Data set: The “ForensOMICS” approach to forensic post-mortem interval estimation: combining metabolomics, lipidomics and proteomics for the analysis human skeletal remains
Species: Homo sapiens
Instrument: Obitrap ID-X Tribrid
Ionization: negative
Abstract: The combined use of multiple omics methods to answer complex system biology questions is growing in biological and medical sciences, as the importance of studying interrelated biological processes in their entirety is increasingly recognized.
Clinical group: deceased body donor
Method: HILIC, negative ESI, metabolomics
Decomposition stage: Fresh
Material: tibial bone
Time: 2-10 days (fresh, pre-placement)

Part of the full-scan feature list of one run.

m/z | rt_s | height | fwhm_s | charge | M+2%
457.204 | 99 | 1.0e5 | 7 | - | -
564.275 | 99 | 1.0e5 | 8 | - | -
793.381 | 99 | 9.9e4 | 4 | - | -
499.214 | 99 | 9.8e4 | 6 | - | -
641.324 | 99 | 9.8e4 | 6 | - | -
708.367 | 99 | 9.6e4 | 5 | - | -
651.309 | 99 | 9.5e4 | 7 | - | -
626.314 | 99 | 9.5e4 | 6 | - | -
507.218 | 99 | 8.8e4 | 4 | - | -
355.074 | 99 | 8.6e4 | 2 | - | -
469.205 | 99 | 8.6e4 | 8 | - | -
764.356 | 99 | 8.5e4 | 7 | - | -
679.304 | 99 | 8.3e4 | 5 | - | -
693.317 | 99 | 8.2e4 | 5 | - | -
523.213 | 99 | 8.2e4 | 6 | - | -
597.248 | 99 | 8.0e4 | 2 | - | -
609.297 | 99 | 7.5e4 | 9 | - | -
566.256 | 99 | 7.4e4 | 4 | - | -
521.234 | 99 | 7.4e4 | 4 | - | -
381.189 | 99 | 6.6e4 | 5 | - | -
740.395 | 99 | 6.4e4 | 6 | - | -
547.277 | 100 | 2.1e5 | 5 | - | -
426.197 | 100 | 2.1e5 | 8 | - | -
483.219 | 100 | 2.1e5 | 6 | - | -
681.356 | 100 | 2.1e5 | 6 | - | -
570.287 | 100 | 2.1e5 | 7 | - | -
444.970 | 100 | 1.9e5 | 6 | - | -
624.298 | 100 | 1.8e5 | 5 | - | -
513.229 | 100 | 1.7e5 | 4 | - | -
568.271 | 100 | 1.6e5 | 6 | - | -
547.250 | 100 | 1.6e5 | 6 | - | -
527.245 | 100 | 1.6e5 | 6 | - | -
515.245 | 100 | 1.6e5 | 5 | - | -
479.224 | 100 | 1.6e5 | 6 | - | -
471.220 | 100 | 1.5e5 | 6 | - | -
566.292 | 100 | 1.5e5 | 9 | - | -
539.244 | 100 | 1.5e5 | 6 | 1 | -
356.192 | 100 | 1.5e5 | 7 | - | -
556.272 | 100 | 1.3e5 | 5 | - | -
598.282 | 100 | 1.3e5 | 5 | - | -
430.192 | 100 | 1.3e5 | 5 | - | -
465.208 | 100 | 1.3e5 | 7 | - | -
473.235 | 100 | 1.3e5 | 6 | - | -
542.257 | 100 | 1.2e5 | 4 | - | -
608.258 | 100 | 1.2e5 | 9 | - | -
524.248 | 100 | 1.2e5 | 7 | - | -
655.339 | 100 | 1.2e5 | 6 | - | -
410.166 | 100 | 1.2e5 | 6 | - | -
544.273 | 100 | 1.2e5 | 6 | - | -
427.230 | 100 | 1.2e5 | 6 | - | -
402.197 | 100 | 1.1e5 | 7 | - | -
400.181 | 100 | 1.1e5 | 7 | - | -
486.218 | 100 | 1.1e5 | 4 | - | -
468.207 | 100 | 1.1e5 | 8 | - | -
669.319 | 100 | 1.1e5 | 5 | - | -
510.216 | 100 | 1.0e5 | 4 | - | -
423.199 | 100 | 9.9e4 | 4 | - | -
550.262 | 100 | 9.8e4 | 4 | - | -
681.320 | 100 | 9.7e4 | 5 | - | -
665.323 | 100 | 9.4e4 | 7 | - | -
578.291 | 100 | 9.3e4 | 5 | - | -
427.194 | 100 | 9.3e4 | 3 | - | -
365.194 | 100 | 9.3e4 | 4 | - | -
411.235 | 100 | 8.9e4 | 8 | - | -
625.448 | 100 | 8.7e4 | 2 | - | -
639.343 | 100 | 8.6e4 | 12 | - | -
712.364 | 100 | 8.4e4 | 3 | - | -
353.145 | 100 | 8.3e4 | 5 | - | -
481.204 | 100 | 8.3e4 | 9 | - | -
436.181 | 100 | 8.3e4 | 6 | - | -
614.315 | 100 | 8.3e4 | 5 | - | -
458.186 | 100 | 8.2e4 | 4 | - | -
596.266 | 100 | 7.9e4 | 6 | - | -
413.214 | 100 | 7.8e4 | 3 | - | -
625.329 | 100 | 7.7e4 | 10 | - | -
606.287 | 100 | 7.6e4 | 4 | - | -
754.370 | 100 | 7.4e4 | 4 | - | -
359.155 | 100 | 7.2e4 | 5 | - | -
512.249 | 100 | 6.8e4 | 7 | - | -
510.268 | 100 | 6.3e4 | 4 | - | -
490.228 | 100 | 2.2e5 | 7 | - | -
412.181 | 100 | 2.1e5 | 4 | - | -
370.171 | 100 | 2.1e5 | 6 | - | -
440.213 | 100 | 2.0e5 | 8 | - | -
368.192 | 100 | 2.0e5 | 8 | - | -
541.260 | 100 | 1.9e5 | 8 | - | -
380.975 | 100 | 1.7e5 | 4 | - | -
584.303 | 100 | 1.5e5 | 6 | - | -
509.234 | 100 | 1.5e5 | 5 | - | -
354.176 | 100 | 1.4e5 | 5 | - | -
452.213 | 100 | 1.4e5 | 8 | - | -
439.229 | 100 | 1.4e5 | 8 | - | -
604.110 | 100 | 1.4e5 | 3 | - | -
424.181 | 100 | 1.2e5 | 7 | - | -
380.192 | 100 | 1.2e5 | 7 | - | -
540.277 | 100 | 1.2e5 | 6 | - | -
437.214 | 100 | 1.2e5 | 6 | - | -
629.325 | 100 | 1.1e5 | 4 | - | -
548.017 | 100 | 1.1e5 | 6 | - | -
598.319 | 100 | 1.1e5 | 6 | - | -
594.286 | 100 | 1.1e5 | 8 | - | -
634.318 | 100 | 1.1e5 | 8 | - | -
417.196 | 100 | 1.0e5 | 9 | - | -
357.263 | 100 | 1.0e5 | 4 | - | -
409.219 | 100 | 1.0e5 | 4 | - | -
454.191 | 100 | 1.0e5 | 7 | - | -
697.350 | 100 | 1.0e5 | 5 | - | -
710.347 | 100 | 1.0e5 | 6 | - | -
371.155 | 100 | 9.0e4 | 9 | - | -
423.234 | 100 | 8.8e4 | 8 | - | -
663.345 | 100 | 8.8e4 | 9 | - | -
416.177 | 100 | 7.8e4 | 3 | - | -
389.166 | 100 | 7.6e4 | 4 | - | -
780.389 | 100 | 7.5e4 | 6 | - | -
764.394 | 100 | 7.5e4 | 4 | - | -
457.241 | 100 | 7.4e4 | 13 | - | -
750.378 | 100 | 6.2e4 | 5 | - | -
891.418 | 100 | 6.0e4 | 4 | - | -
405.174 | 100 | 5.9e4 | 6 | - | -
638.312 | 100 | 5.8e4 | 4 | - | -
481.240 | 101 | 2.2e5 | 8 | - | -
525.266 | 101 | 2.0e5 | 7 | - | -
513.266 | 101 | 2.0e5 | 6 | - | -
503.250 | 101 | 1.9e5 | 5 | - | -
355.160 | 101 | 1.8e5 | 6 | - | -
470.223 | 101 | 1.8e5 | 7 | - | -
354.126 | 101 | 1.8e5 | 3 | - | -
456.207 | 101 | 1.7e5 | 6 | - | -
596.303 | 101 | 1.6e5 | 4 | - | -
586.318 | 101 | 1.4e5 | 6 | - | -
396.223 | 101 | 1.4e5 | 8 | - | -
453.209 | 101 | 1.4e5 | 7 | - | -
608.302 | 101 | 1.4e5 | 5 | - | -
472.239 | 101 | 1.4e5 | 7 | - | -
487.250 | 101 | 1.3e5 | 7 | - | -
377.232 | 101 | 1.3e5 | 5 | - | -
366.176 | 101 | 1.3e5 | 6 | - | -
355.247 | 101 | 1.2e5 | 6 | - | -
542.293 | 101 | 1.1e5 | 7 | - | -
397.170 | 101 | 9.2e4 | 8 | - | -
427.179 | 101 | 8.6e4 | 3 | - | -
415.181 | 101 | 8.5e4 | 7 | - | -
711.366 | 101 | 8.5e4 | 8 | - | -
674.311 | 101 | 8.2e4 | 6 | - | -
652.328 | 101 | 8.1e4 | 6 | - | -
372.187 | 101 | 8.0e4 | 8 | - | -
586.281 | 101 | 7.9e4 | 4 | - | -
355.210 | 101 | 7.9e4 | 3 | - | -
640.329 | 101 | 7.5e4 | 5 | - | -
361.171 | 101 | 6.7e4 | 4 | - | -
539.281 | 102 | 2.1e5 | 6 | - | -
455.224 | 102 | 1.8e5 | 6 | - | -
444.208 | 102 | 1.6e5 | 6 | - | -
523.286 | 102 | 1.5e5 | 6 | - | -
385.171 | 102 | 1.5e5 | 7 | - | -
567.276 | 102 | 1.4e5 | 6 | - | -
554.292 | 102 | 1.4e5 | 11 | - | -
425.214 | 102 | 1.3e5 | 7 | - | -
572.302 | 102 | 1.3e5 | 5 | - | -
569.292 | 102 | 1.3e5 | 6 | - | -
367.160 | 102 | 1.3e5 | 6 | - | -
642.344 | 102 | 1.2e5 | 5 | - | -
453.245 | 102 | 1.2e5 | 8 | - | -
624.333 | 102 | 1.2e5 | 5 | - | -
518.223 | 102 | 9.9e4 | 6 | - | -
636.332 | 102 | 9.6e4 | 5 | - | -
379.247 | 102 | 9.2e4 | 6 | - | -
544.310 | 102 | 9.0e4 | 9 | - | -
545.234 | 102 | 8.8e4 | 7 | - | -
531.276 | 102 | 8.6e4 | 6 | - | -
683.370 | 102 | 8.4e4 | 4 | - | -
431.189 | 102 | 8.3e4 | 4 | - | -
665.360 | 102 | 7.5e4 | 10 | - | -
403.181 | 102 | 7.4e4 | 5 | - | -
352.197 | 102 | 7.4e4 | 8 | - | -
462.195 | 102 | 7.3e4 | 6 | - | -
536.280 | 102 | 6.8e4 | 5 | - | -
605.316 | 102 | 2.1e5 | 4 | - | -
509.271 | 102 | 2.0e5 | 9 | - | -
454.229 | 102 | 1.9e5 | 7 | - | -
507.254 | 102 | 1.9e5 | 6 | - | -
384.223 | 102 | 1.9e5 | 6 | - | -
416.213 | 102 | 1.8e5 | 7 | - | -
399.186 | 102 | 1.8e5 | 6 | - | -
527.282 | 102 | 1.7e5 | 8 | 1 | -
606.322 | 102 | 1.7e5 | 11 | - | -
422.202 | 102 | 1.6e5 | 6 | - | -
458.224 | 102 | 1.6e5 | 8 | - | -
555.276 | 102 | 1.6e5 | 5 | - | -
551.281 | 102 | 1.6e5 | 7 | - | -
568.308 | 102 | 1.6e5 | 5 | - | -
501.266 | 102 | 1.5e5 | 6 | - | -
557.292 | 102 | 1.5e5 | 5 | - | -
427.217 | 102 | 1.5e5 | 2 | - | -
483.255 | 102 | 1.5e5 | 7 | - | -
537.265 | 102 | 1.4e5 | 8 | - | -
438.197 | 102 | 1.4e5 | 8 | - | -
592.307 | 102 | 1.4e5 | 9 | - | -
413.201 | 102 | 1.4e5 | 6 | - | -
506.987 | 102 | 1.3e5 | 4 | - | -
651.344 | 102 | 1.3e5 | 9 | - | -
388.218 | 102 | 1.3e5 | 9 | - | -
451.229 | 102 | 1.3e5 | 6 | - | -
541.297 | 102 | 1.3e5 | 9 | - | -
471.255 | 102 | 1.3e5 | 3 | - | -
738.378 | 102 | 1.3e5 | 6 | - | -
386.202 | 102 | 1.2e5 | 6 | - | -
392.974 | 102 | 1.2e5 | 4 | - | -
523.250 | 102 | 1.2e5 | 8 | - | -
467.261 | 102 | 1.2e5 | 4 | - | -
436.217 | 102 | 1.2e5 | 5 | - | -
445.206 | 102 | 1.2e5 | 7 | - | -
395.191 | 102 | 1.2e5 | 6 | - | -
476.212 | 102 | 1.1e5 | 8 | - | -
709.388 | 102 | 1.1e5 | 6 | - | -
610.319 | 102 | 1.0e5 | 8 | - | -
408.223 | 102 | 9.0e4 | 5 | - | -
500.252 | 102 | 8.8e4 | 3 | - | -
479.260 | 102 | 8.7e4 | 9 | - | -
375.187 | 102 | 8.7e4 | 5 | - | -
379.160 | 102 | 8.6e4 | 4 | - | -
405.211 | 102 | 8.4e4 | 5 | - | -
585.324 | 102 | 8.3e4 | 8 | - | -
517.239 | 102 | 8.0e4 | 11 | - | -
709.350 | 102 | 7.4e4 | 3 | - | -
359.221 | 102 | 7.1e4 | 6 | - | -
594.322 | 102 | 6.5e4 | 12 | - | -
491.232 | 102 | 6.3e4 | 4 | - | -
365.143 | 102 | 5.9e4 | 4 | - | -
549.330 | 102 | 5.9e4 | 8 | - | -
425.250 | 102 | 5.7e4 | 4 | - | -
520.264 | 103 | 1.8e5 | 3 | - | -
515.281 | 103 | 1.8e5 | 6 | - | -
529.261 | 103 | 1.4e5 | 8 | - | -
484.239 | 103 | 1.3e5 | 5 | - | -
521.270 | 103 | 1.3e5 | 7 | - | -
529.297 | 103 | 1.3e5 | 6 | - | -
466.228 | 103 | 1.1e5 | 5 | - | -
388.182 | 103 | 1.1e5 | 8 | - | -
394.207 | 103 | 1.0e5 | 7 | - | -
482.222 | 103 | 9.7e4 | 6 | - | -
662.375 | 103 | 8.9e4 | 5 | - | -
459.223 | 103 | 8.9e4 | 5 | - | -
679.341 | 103 | 8.7e4 | 5 | - | -
563.308 | 103 | 8.2e4 | 4 | - | -
433.206 | 103 | 6.4e4 | 6 | - | -
582.253 | 103 | 5.9e4 | 5 | - | -
625.297 | 103 | 5.7e4 | 2 | - | -
534.280 | 103 | 2.1e5 | 4 | - | -
353.181 | 103 | 1.8e5 | 8 | - | -
591.338 | 103 | 1.8e5 | 4 | - | -
492.270 | 103 | 1.7e5 | 4 | - | -
468.244 | 103 | 1.7e5 | 5 | - | -
444.244 | 103 | 1.7e5 | 8 | 1 | -
438.234 | 103 | 1.6e5 | 6 | - | -
534.316 | 103 | 1.5e5 | 5 | - | -
400.218 | 103 | 1.4e5 | 5 | - | -
361.150 | 103 | 1.4e5 | 7 | - | -
500.271 | 103 | 1.4e5 | 6 | - | -
381.176 | 103 | 1.4e5 | 6 | - | -
555.313 | 103 | 1.3e5 | 11 | - | -
397.207 | 103 | 1.3e5 | 6 | - | -
535.285 | 103 | 1.2e5 | 5 | - | -
414.234 | 103 | 1.1e5 | 8 | - | -
486.255 | 103 | 1.1e5 | 6 | - | -
410.239 | 103 | 1.1e5 | 6 | - | -
487.286 | 103 | 1.0e5 | 6 | - | -
628.329 | 103 | 1.0e5 | 7 | - | -
499.287 | 103 | 9.8e4 | 6 | - | -
408.186 | 103 | 9.8e4 | 8 | - | -
354.212 | 103 | 9.7e4 | 5 | - | -
469.276 | 103 | 9.4e4 | 6 | - | -
560.295 | 103 | 9.4e4 | 4 | - | -
428.249 | 103 | 8.7e4 | 6 | - | -
381.212 | 103 | 8.4e4 | 11 | - | -
491.212 | 103 | 8.0e4 | 6 | - | -
361.236 | 103 | 8.0e4 | 12 | - | -
535.018 | 103 | 7.8e4 | 5 | - | -
557.329 | 103 | 7.7e4 | 7 | - | -
661.291 | 103 | 7.7e4 | 4 | - | -
552.363 | 103 | 7.2e4 | 5 | - | -
535.250 | 103 | 7.0e4 | 3 | - | -
514.322 | 103 | 6.7e4 | 6 | - | -
607.333 | 103 | 6.5e4 | 7 | - | -
619.333 | 103 | 6.0e4 | 4 | - | -
549.265 | 103 | 6.0e4 | 7 | - | -
370.208 | 104 | 1.8e5 | 7 | - | -
470.260 | 104 | 1.8e5 | 6 | - | -
387.186 | 104 | 1.8e5 | 6 | - | -
520.302 | 104 | 1.7e5 | 4 | - | -
385.207 | 104 | 1.7e5 | 8 | - | -
543.276 | 104 | 1.6e5 | 8 | - | -
548.296 | 104 | 1.4e5 | 4 | - | -
553.296 | 104 | 1.3e5 | 8 | - | -
493.275 | 104 | 1.3e5 | 5 | - | -
532.301 | 104 | 1.3e5 | 4 | - | -
571.308 | 104 | 1.2e5 | 6 | - | -
549.299 | 104 | 1.1e5 | 4 | - | -
497.332 | 104 | 1.1e5 | 5 | - | -
576.279 | 104 | 1.1e5 | 5 | - | -
498.255 | 104 | 1.1e5 | 6 | - | -
412.254 | 104 | 1.0e5 | 6 | - | -
555.351 | 104 | 1.0e5 | 6 | - | -
402.234 | 104 | 9.7e4 | 4 | - | -
450.233 | 104 | 8.7e4 | 4 | - | -
368.228 | 104 | 8.6e4 | 4 | - | -
472.220 | 104 | 8.6e4 | 7 | - | -
481.276 | 104 | 8.6e4 | 6 | - | -
482.260 | 104 | 8.1e4 | 7 | - | -
522.982 | 104 | 6.9e4 | 4 | - | -
483.293 | 104 | 6.7e4 | 5 | - | -
401.216 | 104 | 6.6e4 | 4 | - | -
612.332 | 104 | 6.5e4 | 9 | - | -
599.340 | 104 | 6.2e4 | 5 | - | -
375.165 | 104 | 6.1e4 | 6 | - | -
417.234 | 104 | 6.0e4 | 7 | - | -
370.244 | 104 | 5.6e4 | 2 | - | -
449.273 | 104 | 1.9e5 | 9 | 1 | -
430.229 | 104 | 1.9e5 | 6 | - | -
401.202 | 104 | 1.7e5 | 5 | - | -
458.260 | 104 | 1.5e5 | 6 | - | -
367.197 | 104 | 1.4e5 | 9 | - | -
383.191 | 104 | 1.4e5 | 7 | - | -
448.217 | 104 | 1.1e5 | 6 | - | -
452.249 | 104 | 1.1e5 | 6 | - | -
562.954 | 104 | 1.1e5 | 5 | - | -
605.353 | 104 | 1.0e5 | 11 | - | -
511.286 | 104 | 1.0e5 | 9 | - | -
711.466 | 104 | 8.5e4 | 4 | - | -
430.265 | 104 | 8.3e4 | 2 | - | -
388.170 | 104 | 8.2e4 | 6 | - | -
512.271 | 104 | 7.4e4 | 4 | - | -
358.160 | 104 | 5.9e4 | 3 | - | -
492.243 | 104 | 4.9e4 | 4 | - | -
374.203 | 104 | 3.7e4 | 6 | - | -
369.213 | 105 | 2.2e5 | 9 | - | -
399.222 | 105 | 1.6e5 | 7 | - | -
415.217 | 105 | 1.4e5 | 5 | - | -
398.239 | 105 | 1.3e5 | 7 | - | -
522.283 | 105 | 1.2e5 | 3 | - | -
472.276 | 105 | 1.2e5 | 9 | - | -
562.311 | 105 | 1.1e5 | 4 | - | -
550.313 | 105 | 1.0e5 | 9 | - | -
593.356 | 105 | 9.2e4 | 7 | - | -
387.273 | 105 | 9.2e4 | 8 | - | -
429.233 | 105 | 9.0e4 | 4 | - | -
543.313 | 105 | 8.8e4 | 6 | - | -
387.223 | 105 | 8.8e4 | 6 | - | -
403.218 | 105 | 8.5e4 | 5 | - | -
480.244 | 105 | 8.4e4 | 4 | - | -
431.212 | 105 | 8.2e4 | 4 | - | -
579.341 | 105 | 7.4e4 | 5 | - | -
407.190 | 105 | 7.4e4 | 5 | - | -
411.222 | 105 | 7.4e4 | 9 | - | -
717.480 | 105 | 7.3e4 | 4 | - | -
508.303 | 105 | 7.3e4 | 6 | - | -
513.341 | 105 | 7.2e4 | 22 | - | -
494.289 | 105 | 6.6e4 | 6 | - | -
377.180 | 105 | 5.7e4 | 5 | - | -
440.249 | 106 | 2.0e5 | 6 | - | -
525.302 | 106 | 1.2e5 | 14 | - | -
537.301 | 106 | 1.0e5 | 11 | - | -
401.238 | 106 | 1.0e5 | 9 | - | -
536.298 | 106 | 9.9e4 | 5 | - | -
621.349 | 106 | 8.0e4 | 5 | - | -
653.358 | 106 | 7.9e4 | 8 | - | -
495.291 | 106 | 7.5e4 | 5 | - | -
551.349 | 106 | 6.6e4 | 8 | - | -
527.318 | 106 | 6.4e4 | 9 | - | -
375.272 | 106 | 6.3e4 | 9 | - | -
508.269 | 106 | 6.2e4 | 4 | - | -
364.197 | 106 | 5.9e4 | 6 | - | -
597.363 | 106 | 5.6e4 | 9 | - | -
486.291 | 106 | 5.3e4 | 4 | - | -
482.296 | 106 | 5.3e4 | 8 | - | -
395.204 | 106 | 5.0e4 | 10 | - | -
454.265 | 106 | 1.2e5 | 8 | - | -
383.228 | 106 | 9.8e4 | 10 | - | -
442.265 | 106 | 9.3e4 | 6 | - | -
607.371 | 106 | 6.9e4 | 7 | - | -
621.387 | 106 | 5.5e4 | 3 | - | -
636.367 | 106 | 5.3e4 | 6 | - | -
500.239 | 107 | 8.8e4 | 7 | - | -
443.248 | 107 | 7.4e4 | 4 | - | -
611.308 | 107 | 7.1e4 | 8 | - | -
371.228 | 107 | 6.7e4 | 9 | - | -
605.082 | 107 | 5.4e4 | 7 | - | -
724.869 | 107 | 5.4e4 | 8 | - | -
413.117 | 107 | 5.2e4 | 7 | - | -
681.389 | 107 | 4.9e4 | 7 | - | -
454.301 | 107 | 4.7e4 | 5 | - | -
656.882 | 107 | 1.0e5 | 9 | - | -
536.335 | 107 | 9.2e4 | 7 | - | -
413.238 | 107 | 8.6e4 | 9 | - | -
564.330 | 107 | 7.8e4 | 7 | - | -
711.504 | 107 | 4.8e4 | 8 | - | -
469.108 | 108 | 1.3e5 | 8 | - | -
395.228 | 108 | 7.1e4 | 9 | - | -
522.320 | 108 | 6.1e4 | 8 | - | -
635.404 | 108 | 5.1e4 | 5 | - | -
